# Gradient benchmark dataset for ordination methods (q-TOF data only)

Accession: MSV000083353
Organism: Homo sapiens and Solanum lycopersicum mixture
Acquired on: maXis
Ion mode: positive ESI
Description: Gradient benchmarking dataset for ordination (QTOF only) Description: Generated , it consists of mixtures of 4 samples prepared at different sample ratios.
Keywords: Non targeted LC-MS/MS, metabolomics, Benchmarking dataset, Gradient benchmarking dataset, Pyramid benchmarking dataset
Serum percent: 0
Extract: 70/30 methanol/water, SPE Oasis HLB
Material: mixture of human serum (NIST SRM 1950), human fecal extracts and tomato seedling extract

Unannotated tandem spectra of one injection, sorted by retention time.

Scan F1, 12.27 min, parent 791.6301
789.5415 [3%] 409.3256 [5%] 408.3156 [22%] 407.3125 [100%] 406.2997 [5%] 405.2978 [27%] 404.2859 [2%] 394.2998 [3%]
393.3023 [4%] 362.3026 [3%] 313.2763 [4%] 295.1533 [3%] 266.1686 [2%] 251.1817 [3%] 250.1781 [14%] 236.1596 [5%]
221.1752 [4%] 220.1664 [3%] 184.0712 [5%]

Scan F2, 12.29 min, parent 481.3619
481.3650 [100%] 479.3506 [4%] 320.2466 [3%] 283.2614 [4%] 109.0631 [5%]

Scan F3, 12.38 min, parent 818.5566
818.5591 [16%] 816.5271 [5%] 815.5790 [5%] 659.4900 [11%] 658.4811 [29%] 641.4665 [6%] 640.4766 [15%] 437.2015 [7%]
434.2673 [16%] 423.3293 [8%] 422.3297 [29%] 404.3180 [5%] 361.2289 [5%] 360.2347 [15%] 300.2602 [19%] 299.2574 [100%]
280.2643 [16%] 263.2518 [5%] 262.2508 [17%] 184.0748 [11%] 134.0957 [5%] 121.1006 [5%]

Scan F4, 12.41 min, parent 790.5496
673.4981 [8%] 672.4904 [19%] 416.2528 [4%] 409.3240 [3%] 408.3139 [30%] 407.3112 [100%] 407.2634 [8%] 407.2112 [3%]
406.3321 [4%] 404.2980 [3%] 403.2842 [4%] 382.1868 [4%] 381.1954 [5%] 360.2298 [8%] 314.2755 [12%] 313.2736 [41%]
313.2365 [4%] 280.2634 [6%] 262.2463 [13%] 187.0714 [3%] 185.0800 [5%] 184.0725 [23%]

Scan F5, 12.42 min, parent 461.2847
461.2846 [7%] 414.3486 [8%] 401.2679 [3%] 205.1211 [10%] 203.1045 [3%] 191.1074 [3%] 177.0896 [2%] 166.0938 [12%]
165.0908 [100%] 164.0827 [12%] 149.0934 [3%] 137.0975 [5%] 109.1009 [2%] 107.0844 [2%]

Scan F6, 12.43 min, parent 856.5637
856.5721 [15%] 697.4982 [14%] 696.4927 [21%] 678.4866 [7%] 452.3503 [5%] 434.2578 [4%] 423.3191 [8%] 422.3249 [17%]
404.3144 [5%] 360.2263 [18%] 339.2723 [8%] 338.2750 [9%] 337.2737 [100%] 335.1350 [4%] 280.2659 [13%] 267.1151 [5%]
263.2528 [8%] 262.2541 [24%] 233.0323 [5%] 149.1251 [5%] 121.0957 [4%] 96.0831 [5%]

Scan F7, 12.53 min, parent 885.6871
885.6934 [11%] 602.3881 [2%] 492.3102 [3%] 456.3494 [9%] 455.3460 [39%] 454.3404 [100%]

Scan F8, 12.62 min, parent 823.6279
821.4819 [2%] 820.4866 [3%] 425.3243 [5%] 425.2115 [3%] 424.3125 [22%] 423.3079 [100%] 423.1899 [3%] 423.0937 [3%]
420.3121 [4%] 413.2990 [3%] 399.3206 [3%] 381.3125 [12%] 367.1695 [2%] 363.2821 [3%] 357.2845 [2%] 318.1696 [2%]
313.2516 [2%] 251.1328 [2%] 223.1572 [3%] 184.0714 [5%] 147.1140 [2%] 109.1013 [4%]

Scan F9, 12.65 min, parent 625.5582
624.0322 [12%] 623.0317 [71%] 622.0291 [100%] 559.0192 [4%] 558.0172 [6%] 541.0088 [7%] 540.0046 [18%] 478.9898 [3%]
477.9880 [7%] 475.9931 [4%] 455.9866 [4%] 415.9720 [3%] 413.9773 [3%] 393.9698 [4%] 351.9604 [3%] 331.9517 [2%]

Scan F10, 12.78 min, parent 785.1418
785.1440 [34%] 525.5133 [4%] 524.4971 [8%] 467.3226 [4%] 464.2863 [10%] 450.1859 [4%] 443.2600 [4%] 401.2625 [3%]
378.3061 [4%] 367.1980 [4%] 348.1828 [4%] 305.2112 [5%] 279.1697 [4%] 245.2254 [4%] 237.1013 [4%] 215.1771 [6%]
208.0593 [4%] 197.0736 [3%] 185.0783 [8%] 184.0738 [100%] 149.1372 [4%] 149.0950 [4%]

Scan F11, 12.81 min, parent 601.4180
340.2363 [13%] 325.2224 [10%] 313.2134 [14%] 300.2085 [13%] 299.2012 [11%] 221.1522 [100%] 212.1531 [10%] 203.1450 [32%]
200.1532 [11%] 189.1334 [10%] 187.1132 [10%] 181.1199 [28%] 165.0903 [56%] 159.1140 [12%] 157.1019 [27%] 147.0823 [17%]
145.1016 [25%] 135.1156 [13%] 119.0836 [12%] 109.1029 [12%] 107.0832 [22%] 95.0828 [11%]

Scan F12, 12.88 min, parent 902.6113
884.6088 [2%] 848.5743 [2%] 494.3197 [6%] 493.3163 [24%] 492.3092 [100%] 490.3006 [2%] 384.2166 [2%] 358.2839 [2%]
357.2786 [11%] 340.2650 [4%] 339.2694 [15%] 321.2599 [8%] 277.2123 [2%] 243.2076 [4%] 236.0948 [3%] 215.1804 [3%]
203.1821 [3%] 201.1632 [3%] 173.1282 [2%] 135.1158 [2%]

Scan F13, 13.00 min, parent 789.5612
789.5638 [100%] 787.6213 [2%] 787.5458 [4%] 787.4074 [2%] 771.5472 [3%] 599.1642 [2%] 416.2794 [2%] 415.2828 [3%]
409.3286 [6%] 406.3035 [2%] 405.2984 [2%] 404.2812 [2%] 403.2818 [6%] 401.2662 [3%] 399.2793 [2%] 397.2688 [5%]
381.1886 [5%] 295.1520 [6%] 185.0777 [2%] 184.0743 [13%] 182.0556 [3%] 155.0893 [2%]

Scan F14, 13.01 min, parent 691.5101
691.5114 [100%] 689.4934 [31%] 689.3700 [4%] 688.4076 [5%] 625.3813 [4%] 522.5303 [5%] 411.2686 [5%] 410.2557 [15%]
409.2588 [50%] 357.2784 [7%] 353.2286 [17%] 341.2405 [11%] 339.2919 [11%] 337.1669 [6%] 307.1028 [4%] 299.2522 [4%]
239.0567 [5%] 194.9759 [5%] 184.0745 [6%] 161.1314 [4%] 151.1528 [5%] 147.1158 [6%]

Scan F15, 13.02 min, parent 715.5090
715.5114 [83%] 713.4844 [12%] 655.5119 [6%] 613.4875 [6%] 437.2796 [8%] 436.2683 [23%] 435.2727 [100%] 435.2079 [6%]
433.2514 [7%] 417.2662 [8%] 401.2690 [7%] 399.2392 [5%] 375.2491 [6%] 368.3220 [7%] 367.3195 [6%] 357.2760 [17%]
340.1661 [18%] 327.2329 [5%] 271.0935 [9%] 262.2490 [5%] 195.0974 [5%] 172.0359 [5%]

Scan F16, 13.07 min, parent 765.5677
730.5549 [8%] 729.5492 [14%] 374.2722 [6%] 373.2719 [13%] 358.2780 [26%] 357.2782 [100%] 356.2657 [16%] 355.2614 [72%]
339.2667 [13%] 338.2574 [9%] 337.2500 [15%] 309.2576 [17%] 261.1829 [7%] 245.1527 [7%] 235.1726 [4%] 221.1549 [5%]
215.1771 [7%] 201.1648 [7%] 195.1377 [4%] 184.0733 [5%] 175.1472 [5%] 147.1186 [7%]

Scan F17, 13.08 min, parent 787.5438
787.5520 [79%] 785.5334 [5%] 784.5754 [5%] 771.5249 [2%] 487.0845 [2%] 417.2924 [3%] 415.2858 [3%] 395.2580 [9%]
369.0778 [2%] 362.2990 [2%] 237.1054 [2%] 185.0768 [6%] 184.0732 [100%] 184.0461 [4%] 181.0798 [2%] 177.1085 [2%]
137.0554 [2%] 125.0007 [3%] 123.0776 [3%] 121.0567 [3%]

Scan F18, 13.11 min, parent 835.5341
832.5690 [10%] 673.4926 [13%] 672.4946 [26%] 577.5214 [10%] 576.5093 [44%] 575.5053 [100%] 575.4386 [5%] 575.3203 [5%]
423.3318 [14%] 422.3254 [31%] 404.3153 [8%] 360.2330 [18%] 337.2782 [5%] 314.2798 [15%] 313.2743 [74%] 280.2617 [10%]
263.2296 [6%] 262.2549 [28%] 239.2373 [6%] 184.0756 [10%] 147.1198 [5%] 97.0664 [7%]

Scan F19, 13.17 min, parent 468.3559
468.3542 [100%] 466.3810 [5%] 465.3465 [6%] 454.3683 [5%] 427.7383 [5%] 407.3001 [6%] 305.2802 [23%] 217.0572 [7%]
187.0710 [5%] 186.0500 [12%] 181.0884 [5%] 160.0769 [33%] 123.0377 [5%]

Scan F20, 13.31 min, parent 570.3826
570.3859 [22%] 568.4092 [3%] 515.3199 [10%] 514.3220 [27%] 503.3114 [5%] 502.3275 [18%] 405.3251 [7%] 311.3011 [3%]
302.0643 [14%] 284.0533 [6%] 250.1125 [38%] 207.1751 [3%] 197.0668 [4%] 196.0636 [35%] 195.0979 [3%] 194.0498 [26%]
189.1618 [4%] 184.0464 [6%] 183.0525 [8%] 182.0482 [100%] 182.0214 [3%] 123.1157 [3%]

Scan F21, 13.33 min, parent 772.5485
772.5398 [4%] 770.5169 [3%] 769.5281 [3%] 461.2943 [3%] 460.2785 [2%] 380.3062 [3%] 364.3148 [7%] 363.3065 [25%]
362.3065 [100%] 342.2852 [2%] 314.2836 [2%] 313.2727 [21%] 184.0728 [3%] 142.0844 [9%]

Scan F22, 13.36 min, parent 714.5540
697.5450 [4%] 536.4987 [3%] 535.4947 [5%] 534.4833 [11%] 518.4876 [6%] 517.4741 [4%] 516.4767 [19%] 417.2639 [7%]
281.2643 [5%] 280.2623 [13%] 272.2551 [4%] 264.2690 [12%] 263.2548 [21%] 262.2519 [100%] 251.2565 [4%] 250.2545 [8%]
245.2276 [10%] 233.2247 [11%] 195.1029 [3%] 195.0023 [4%] 135.1178 [5%] 91.0522 [6%]

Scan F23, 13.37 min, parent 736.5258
736.5337 [100%] 734.5156 [4%] 719.5192 [3%] 718.5297 [7%] 717.5209 [11%] 677.5104 [3%] 622.4974 [3%] 612.4594 [7%]
611.4534 [10%] 610.4460 [18%] 594.4502 [4%] 593.4410 [9%] 592.4364 [25%] 482.3182 [3%] 419.2801 [3%] 349.1705 [3%]
348.2509 [3%] 203.1032 [5%] 184.0692 [4%] 173.1269 [3%] 119.0840 [4%] 111.1101 [3%]

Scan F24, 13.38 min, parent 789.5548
789.5637 [100%] 787.5518 [54%] 466.1966 [6%] 413.2600 [6%] 397.2814 [8%] 397.2579 [7%] 362.3058 [7%] 303.0891 [5%]
297.1288 [9%] 225.0410 [5%] 209.1330 [5%] 186.0842 [9%] 185.0762 [7%] 184.0734 [98%] 184.0369 [7%] 169.0865 [6%]

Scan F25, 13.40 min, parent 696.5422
696.5502 [6%] 693.5164 [4%] 681.5351 [4%] 622.0224 [23%] 554.5392 [9%] 553.5300 [31%] 552.5362 [49%] 534.5191 [4%]
522.5225 [7%] 516.4781 [8%] 383.1495 [5%] 326.3004 [6%] 309.3008 [4%] 308.2941 [6%] 280.2556 [7%] 263.2563 [14%]
262.2532 [100%] 250.2531 [15%] 245.2310 [7%] 234.2281 [7%] 233.2266 [8%] 213.1667 [4%]

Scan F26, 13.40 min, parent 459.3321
459.3358 [53%] 431.3417 [6%] 375.2368 [5%] 361.2245 [6%] 329.1795 [3%] 291.0812 [7%] 239.1407 [7%] 238.1024 [4%]
237.1068 [22%] 236.1003 [4%] 226.1000 [5%] 225.0990 [31%] 224.0929 [100%] 223.0853 [22%] 222.1344 [3%] 221.1031 [4%]
191.9764 [4%] 144.0817 [33%] 96.0873 [3%]

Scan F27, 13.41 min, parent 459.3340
459.3340 [64%] 431.3350 [5%] 347.1396 [6%] 335.2127 [4%] 291.0782 [5%] 239.1239 [4%] 238.1056 [5%] 237.1028 [12%]
225.0972 [28%] 224.0964 [100%] 224.0377 [4%] 223.0849 [11%] 197.0784 [3%] 181.0879 [4%] 155.0136 [4%] 149.1395 [3%]
144.0806 [40%] 143.0713 [4%] 135.1161 [3%] 119.0700 [3%]

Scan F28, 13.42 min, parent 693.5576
691.5032 [8%] 691.4627 [6%] 622.0286 [11%] 554.5372 [11%] 553.5369 [66%] 552.5350 [100%] 552.4532 [4%] 534.5317 [6%]
522.5187 [7%] 415.2337 [5%] 410.2620 [4%] 409.2588 [4%] 353.1530 [4%] 337.1354 [4%] 327.3062 [5%] 326.3056 [28%]
308.2971 [11%] 284.2976 [5%] 268.2627 [5%] 262.2514 [52%] 254.2426 [6%] 250.2513 [10%]

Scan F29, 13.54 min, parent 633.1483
633.1498 [100%] 362.0233 [2%] 361.0243 [3%] 359.0270 [3%] 358.0678 [5%] 357.0701 [13%] 356.0704 [8%] 355.0681 [5%]
301.0568 [7%] 300.0605 [7%] 299.0599 [6%] 287.0065 [7%] 286.0115 [5%] 285.0108 [4%] 266.9991 [3%] 227.0430 [5%]
226.0619 [2%] 226.0383 [2%] 225.0578 [4%] 225.0417 [3%] 224.0658 [4%] 223.0624 [6%]

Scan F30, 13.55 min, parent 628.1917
429.0888 [10%] 373.0785 [10%] 371.1013 [17%] 360.0286 [8%] 359.0288 [28%] 357.0688 [17%] 356.0701 [35%] 355.0694 [100%]
300.0621 [17%] 299.0617 [58%] 297.0858 [7%] 287.0087 [7%] 286.0127 [10%] 285.0090 [53%] 281.0534 [11%] 266.9987 [13%]
226.0432 [7%] 225.0421 [44%] 224.0654 [11%] 223.0631 [69%] 167.0549 [9%] 149.0455 [9%]

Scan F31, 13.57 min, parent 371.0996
355.0721 [5%] 301.0510 [5%] 300.0680 [9%] 299.0595 [47%] 287.0078 [13%] 286.0104 [13%] 285.0092 [100%] 284.0262 [5%]
283.0373 [11%] 281.0479 [12%] 270.9782 [5%] 269.9783 [6%] 268.9780 [30%] 268.0007 [12%] 266.9958 [32%] 251.9699 [4%]
250.9711 [4%] 225.0431 [6%] 169.0354 [5%] 167.0525 [5%] 161.1299 [4%] 149.0427 [4%]

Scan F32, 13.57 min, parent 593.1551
591.4650 [9%] 418.9986 [12%] 400.9822 [10%] 357.0649 [15%] 356.0712 [22%] 355.0728 [85%] 344.9734 [10%] 301.0562 [7%]
300.0655 [20%] 299.0644 [46%] 287.0071 [10%] 286.0109 [15%] 285.0083 [100%] 281.0517 [19%] 266.9976 [28%] 239.0945 [54%]
225.0370 [10%] 221.0842 [18%] 167.0553 [21%] 149.0452 [11%] 147.0656 [8%] 142.9377 [34%]

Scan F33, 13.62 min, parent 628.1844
371.1014 [12%] 360.0287 [14%] 359.0282 [36%] 357.0690 [13%] 356.0696 [31%] 355.0698 [100%] 303.0125 [5%] 301.0576 [7%]
300.0602 [12%] 299.0620 [59%] 297.0840 [6%] 287.0066 [11%] 286.0083 [22%] 285.0098 [55%] 281.0521 [12%] 267.0010 [22%]
226.0448 [6%] 225.0423 [45%] 224.0657 [12%] 223.0639 [55%] 207.0312 [10%] 167.0556 [11%]

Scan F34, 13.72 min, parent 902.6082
902.6114 [2%] 886.5905 [3%] 884.6107 [3%] 866.5848 [4%] 849.5788 [3%] 848.5680 [3%] 510.3083 [3%] 495.3221 [3%]
494.3158 [5%] 493.3131 [25%] 492.3097 [100%] 492.2574 [7%] 492.2046 [4%] 490.2856 [2%] 358.2876 [3%] 357.2770 [9%]
340.2662 [4%] 339.2685 [12%] 321.2589 [4%] 236.0886 [4%] 201.1635 [3%] 136.1197 [2%]

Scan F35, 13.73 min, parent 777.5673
777.5657 [100%] 775.6196 [6%] 774.5605 [5%] 426.1918 [5%] 355.0678 [5%] 342.2714 [13%] 299.0605 [5%] 264.2666 [6%]
235.1297 [5%] 203.1424 [5%] 184.0768 [16%]

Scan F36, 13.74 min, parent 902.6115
902.6132 [3%] 885.6077 [2%] 884.6134 [2%] 866.5925 [3%] 848.5795 [3%] 510.3195 [4%] 494.3154 [5%] 493.3139 [31%]
492.3097 [100%] 490.2960 [2%] 358.2809 [2%] 357.2795 [9%] 340.2708 [3%] 339.2681 [13%] 321.2564 [4%] 236.0898 [2%]

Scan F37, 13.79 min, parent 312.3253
312.3277 [100%] 310.3014 [3%] 196.1107 [5%] 187.1082 [7%] 179.0848 [3%] 102.0901 [15%] 100.0778 [3%] 88.0780 [3%]

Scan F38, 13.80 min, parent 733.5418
733.5415 [100%] 731.5363 [12%] 731.4569 [4%] 730.4747 [3%] 499.3131 [4%] 415.3019 [4%] 357.2672 [4%] 355.2587 [6%]
350.3071 [4%] 341.2752 [3%] 339.2889 [5%] 321.2530 [5%] 319.2340 [6%] 265.2703 [4%] 264.2597 [6%] 233.0800 [4%]
229.1589 [4%] 194.1284 [4%] 185.0760 [4%] 184.0721 [13%] 162.1356 [3%] 93.0713 [3%]

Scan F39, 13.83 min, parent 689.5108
689.5174 [100%] 687.5228 [3%] 687.4416 [6%] 686.4301 [7%] 658.3386 [2%] 435.2787 [5%] 391.2013 [2%] 375.2584 [3%]
373.1823 [3%] 358.2458 [3%] 349.2088 [2%] 338.1558 [3%] 311.1997 [3%] 294.2398 [3%] 279.2325 [2%] 269.1417 [3%]
264.2746 [4%] 195.0065 [4%] 174.9902 [3%] 165.1262 [3%] 123.1119 [3%] 123.0443 [5%]

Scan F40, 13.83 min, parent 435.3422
435.3415 [7%] 371.2307 [5%] 354.3717 [4%] 295.3073 [4%] 249.1876 [4%] 192.1088 [14%] 191.1052 [100%] 189.1169 [6%]
189.0892 [15%] 177.0966 [5%] 166.0875 [5%] 165.0853 [7%] 164.1120 [4%] 164.0832 [29%] 163.1111 [7%] 154.0903 [4%]
152.0794 [5%] 151.0748 [33%] 150.0666 [10%] 135.0750 [4%]

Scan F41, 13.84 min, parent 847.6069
847.6093 [100%] 845.5999 [4%] 748.5327 [5%] 455.3127 [5%] 401.2740 [3%] 237.1043 [4%] 107.0497 [4%]

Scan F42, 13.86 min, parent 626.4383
626.4438 [3%] 624.0339 [40%] 623.0315 [100%] 622.9428 [4%] 622.0281 [3%] 608.4282 [6%] 560.0182 [3%] 559.0195 [6%]
542.0046 [5%] 541.0021 [16%] 540.0071 [4%] 478.9871 [4%] 477.9823 [3%] 477.0009 [3%] 475.9911 [3%] 470.4221 [3%]
469.4189 [2%] 456.9890 [2%] 414.9780 [4%] 393.9628 [2%] 331.9470 [4%] 125.9894 [3%]

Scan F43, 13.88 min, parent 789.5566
789.5637 [100%] 632.5078 [1%] 415.2775 [5%] 398.2766 [1%] 397.2765 [8%] 358.2810 [3%] 328.2914 [2%] 313.2616 [1%]
289.1685 [1%] 211.0967 [2%] 185.0782 [2%] 184.0742 [12%] 179.0652 [2%]

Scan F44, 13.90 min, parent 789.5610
789.5620 [100%] 787.5305 [1%] 416.2882 [1%] 415.2829 [6%] 398.2787 [1%] 397.2721 [5%] 359.2848 [1%] 358.2879 [1%]
357.2773 [1%] 184.0736 [2%]

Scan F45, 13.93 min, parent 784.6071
749.5718 [2%] 714.5420 [2%] 713.5514 [2%] 375.2874 [2%] 362.3042 [2%] 358.2820 [19%] 357.2787 [100%] 339.2699 [9%]
321.2550 [2%] 275.1985 [3%] 247.1679 [2%] 215.1832 [3%] 195.1366 [3%] 185.0766 [2%] 184.0718 [46%]

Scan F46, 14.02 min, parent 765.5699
373.2741 [4%] 358.2807 [17%] 357.2772 [100%] 356.2621 [5%] 355.2638 [12%] 339.2685 [7%] 337.2554 [2%] 321.2574 [3%]
275.2024 [3%] 261.1882 [4%] 247.1665 [4%] 229.1962 [3%] 221.1594 [2%] 215.1832 [3%] 195.1344 [4%] 193.1229 [2%]
147.1185 [2%] 135.1135 [3%]

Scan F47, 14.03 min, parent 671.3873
671.3856 [7%] 407.1336 [3%] 366.0953 [3%] 365.0983 [4%] 364.0960 [7%] 346.0831 [7%] 320.0487 [3%] 318.0520 [10%]
309.2986 [16%] 308.2921 [100%] 288.0255 [3%] 287.0314 [2%] 286.0262 [10%]

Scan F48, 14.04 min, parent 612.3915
612.3949 [43%] 558.3376 [3%] 557.3400 [11%] 556.3287 [23%] 546.3347 [3%] 545.3354 [10%] 544.3315 [30%] 502.3215 [3%]
496.3147 [3%] 333.1971 [3%] 251.1126 [8%] 250.1115 [32%] 222.0832 [2%] 197.0710 [3%] 196.0645 [27%] 195.0526 [3%]
194.0492 [10%] 183.0478 [6%] 182.0484 [100%] 164.9209 [2%] 162.9054 [3%] 95.0877 [2%]

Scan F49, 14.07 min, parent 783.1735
783.1642 [32%] 502.2682 [3%] 466.2872 [3%] 465.2810 [6%] 464.2821 [20%] 358.2834 [4%] 357.2763 [11%] 357.0675 [8%]
356.0681 [5%] 355.1833 [4%] 355.0723 [6%] 339.2794 [5%] 223.0623 [3%] 221.1522 [3%] 209.0803 [4%] 208.0650 [3%]
201.1646 [5%] 185.0805 [6%] 184.0726 [100%] 175.1542 [3%] 147.1177 [3%] 146.9742 [4%]

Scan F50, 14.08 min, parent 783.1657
783.1642 [22%] 781.5540 [3%] 781.5175 [3%] 781.4320 [3%] 780.6378 [4%] 465.2877 [6%] 464.2843 [13%] 464.2360 [4%]
357.2779 [9%] 357.0659 [3%] 355.2648 [3%] 338.2515 [3%] 237.1797 [3%] 223.0603 [3%] 215.1795 [3%] 201.1710 [4%]
185.0772 [7%] 184.0739 [100%] 181.0874 [3%] 175.1471 [3%] 137.1259 [3%] 123.0421 [3%]

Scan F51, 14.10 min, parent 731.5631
415.3027 [21%] 414.2969 [100%] 358.2818 [33%] 357.2779 [89%] 340.2692 [10%] 339.2678 [30%] 321.2583 [17%] 275.1988 [11%]
252.1576 [11%] 247.1695 [11%] 243.2090 [18%] 225.1623 [14%] 215.1783 [16%] 201.1629 [42%] 184.0725 [23%] 158.0782 [10%]
149.1298 [10%] 147.1194 [9%] 135.1139 [8%] 133.0996 [12%] 121.0944 [9%] 109.1030 [9%]

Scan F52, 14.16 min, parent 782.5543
779.5584 [5%] 485.3514 [5%] 466.2814 [11%] 465.2815 [17%] 464.2787 [78%] 382.2091 [4%] 368.1815 [5%] 362.3080 [4%]
355.1825 [4%] 343.2727 [6%] 340.2638 [4%] 339.2697 [15%] 321.2665 [4%] 314.1339 [4%] 300.1126 [5%] 215.1767 [7%]
208.0606 [5%] 203.1418 [5%] 201.1613 [11%] 185.0806 [6%] 184.0732 [100%] 126.0204 [8%]

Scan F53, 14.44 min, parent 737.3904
735.5457 [11%] 735.4826 [10%] 734.3719 [6%] 707.3624 [13%] 706.3727 [20%] 705.3692 [48%] 365.1000 [5%] 346.0842 [16%]
344.2821 [5%] 343.2809 [26%] 342.2793 [100%] 320.0503 [6%] 319.0554 [9%] 318.0564 [27%] 306.2751 [37%] 288.0208 [5%]
287.0302 [7%] 286.0265 [28%] 167.0342 [5%] 139.0753 [7%] 134.0983 [6%] 109.0981 [6%]

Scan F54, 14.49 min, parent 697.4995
697.4971 [50%] 695.5176 [11%] 694.5070 [5%] 682.5682 [5%] 595.4954 [4%] 587.4621 [6%] 524.5068 [6%] 520.5062 [7%]
502.4917 [5%] 403.2911 [6%] 402.2721 [21%] 401.2637 [40%] 319.2215 [5%] 282.2802 [15%] 265.2722 [9%] 264.2684 [100%]
253.1054 [3%] 252.2663 [9%] 247.2456 [4%] 197.0753 [5%] 121.1007 [4%] 109.0995 [4%]

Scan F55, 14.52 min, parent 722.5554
722.5505 [100%] 720.5526 [5%] 720.3806 [5%] 719.4796 [5%] 685.4281 [12%] 609.4518 [8%] 607.3744 [6%] 597.4891 [6%]
551.3175 [6%] 496.2704 [5%] 495.2718 [9%] 283.1416 [6%] 280.1898 [5%] 253.1038 [5%] 251.1334 [5%] 215.0928 [4%]
198.9759 [5%] 161.1284 [4%] 148.9981 [8%]

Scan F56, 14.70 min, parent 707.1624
707.1720 [100%] 705.5076 [5%] 663.4728 [5%] 648.4304 [5%] 607.3798 [4%] 551.3297 [5%] 534.5256 [5%] 495.2658 [5%]
373.0976 [4%] 361.0284 [6%] 360.0277 [7%] 359.0665 [6%] 358.0774 [5%] 357.0643 [19%] 356.0724 [6%] 355.0715 [10%]
301.0676 [4%] 300.0565 [8%] 299.0591 [6%] 292.2235 [4%] 225.0432 [7%] 223.0649 [4%]

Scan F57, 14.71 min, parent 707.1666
707.1689 [100%] 495.2633 [3%] 454.2893 [3%] 431.0825 [4%] 373.1042 [3%] 362.0259 [2%] 361.0225 [7%] 360.0280 [4%]
359.0276 [5%] 358.0669 [5%] 357.0656 [13%] 356.0718 [10%] 355.0702 [11%] 341.0102 [2%] 301.0595 [6%] 300.0617 [5%]
299.0629 [3%] 287.0104 [3%] 285.0120 [5%] 225.0622 [4%] 224.0615 [3%] 223.0677 [5%]

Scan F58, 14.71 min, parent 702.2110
430.0881 [7%] 429.0894 [21%] 372.0994 [7%] 371.1016 [20%] 360.0298 [14%] 359.0276 [45%] 357.0662 [18%] 356.0696 [33%]
355.0690 [100%] 341.0202 [15%] 301.0603 [9%] 300.0634 [14%] 299.0606 [50%] 297.0824 [8%] 286.0100 [9%] 285.0094 [39%]
281.0520 [15%] 266.9978 [10%] 225.0437 [23%] 224.0640 [7%] 223.0633 [46%] 149.0440 [8%]

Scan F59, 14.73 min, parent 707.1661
707.1688 [100%] 431.0861 [3%] 373.0973 [3%] 361.0275 [5%] 360.0265 [2%] 359.0659 [2%] 359.0293 [3%] 358.0677 [4%]
357.0672 [11%] 356.0693 [7%] 355.0705 [7%] 301.0584 [5%] 300.0618 [4%] 299.0623 [4%] 287.0079 [4%] 286.0123 [3%]
285.0084 [5%] 283.0510 [2%] 227.0410 [2%] 225.0513 [4%] 224.0661 [2%] 223.0641 [8%]

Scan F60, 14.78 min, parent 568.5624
568.5643 [100%] 330.3371 [5%] 313.3300 [13%] 312.3237 [51%] 311.2935 [81%] 310.3153 [7%] 286.3036 [6%] 285.3068 [10%]
285.2693 [9%] 284.2926 [95%] 283.2630 [45%] 283.1681 [6%] 282.2802 [14%] 281.2954 [8%] 263.2592 [6%] 262.2553 [10%]
251.0834 [5%] 245.2141 [6%] 209.0833 [6%] 195.1000 [6%] 165.0916 [10%]

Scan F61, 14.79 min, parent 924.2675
922.0118 [16%] 445.1168 [10%] 431.0856 [9%] 430.0923 [13%] 429.0913 [33%] 373.0921 [7%] 372.1053 [8%] 371.1004 [34%]
360.0353 [10%] 359.0270 [29%] 358.0694 [6%] 357.0686 [17%] 356.0713 [29%] 355.0685 [100%] 299.0645 [33%] 297.0860 [11%]
285.0082 [16%] 281.0500 [12%] 239.0962 [8%] 224.0651 [7%] 223.0697 [16%] 149.0454 [12%]

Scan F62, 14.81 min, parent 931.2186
931.2236 [100%] 929.2229 [100%] 880.7414 [5%] 879.7377 [13%] 601.5151 [7%] 599.5089 [27%] 431.0857 [7%] 375.0836 [7%]
372.1052 [6%] 359.0663 [11%] 358.0630 [7%] 357.0675 [13%] 356.0665 [9%] 337.2683 [8%] 301.0601 [6%] 300.0724 [6%]
263.2363 [7%] 245.2253 [7%] 225.0651 [5%] 181.0814 [6%] 179.1313 [5%] 93.0726 [5%]

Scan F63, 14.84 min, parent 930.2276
930.2284 [100%] 927.6923 [8%] 879.7253 [7%] 599.5045 [11%] 447.1195 [9%] 431.0823 [9%] 374.0903 [12%] 372.0960 [14%]
371.1016 [8%] 362.0258 [7%] 361.0236 [16%] 360.0305 [10%] 359.0241 [21%] 358.0633 [14%] 357.0645 [41%] 356.0722 [18%]
355.0654 [27%] 301.0576 [10%] 299.0638 [8%] 287.0109 [11%] 285.0197 [8%] 223.0609 [7%]
